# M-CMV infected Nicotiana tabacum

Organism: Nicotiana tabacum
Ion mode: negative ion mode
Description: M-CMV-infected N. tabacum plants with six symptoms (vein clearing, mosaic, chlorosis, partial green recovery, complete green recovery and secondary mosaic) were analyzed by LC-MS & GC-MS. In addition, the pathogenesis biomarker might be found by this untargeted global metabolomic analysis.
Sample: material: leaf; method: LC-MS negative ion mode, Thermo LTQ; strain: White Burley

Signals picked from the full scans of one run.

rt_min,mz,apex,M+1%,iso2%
2.52,561.1,7.1e2,-,-
2.52,627.9,6.9e2,-,-
2.53,191.0,4.6e3,-,-
2.53,352.9,4.2e3,35,-
2.53,206.3,1.6e3,-,-
2.53,222.2,1.5e3,-,-
2.53,423.2,1.1e3,-,-
2.53,388.8,1.0e3,-,-
2.53,732.2,9.6e2,-,-
2.53,643.0,9.1e2,-,-
2.53,663.2,7.1e2,37,-
2.53,322.1,6.7e2,-,-
2.54,356.2,1.6e3,-,-
2.54,267.0,9.5e2,-,-
2.54,270.3,7.7e2,-,-
2.54,395.1,7.1e2,-,-
2.55,279.1,1.1e3,-,-
2.55,428.7,7.9e2,-,-
2.55,335.3,7.8e2,-,-
2.55,282.3,7.3e2,-,-
2.56,344.2,1.5e3,-,-
2.56,419.2,1.3e3,-,-
2.56,260.2,9.2e2,-,-
2.56,439.1,7.5e2,-,-
2.56,471.4,6.9e2,-,-
2.56,261.2,3.5e3,21,-
2.56,397.1,1.4e3,-,-
2.56,328.7,7.6e2,-,-
2.56,517.3,7.4e2,-,-
2.56,390.5,7.3e2,-,-
2.56,326.9,6.9e2,-,-
2.57,361.2,2.3e3,21,-
2.57,433.2,1.8e3,34,-
2.57,366.6,1.3e3,-,-
2.57,329.2,1.1e3,-,-
2.57,285.1,8.5e2,-,-
2.57,400.2,7.3e2,-,-
2.58,365.3,2.4e3,-,-
2.58,714.3,2.0e3,41,-
2.58,357.1,1.4e3,-,-
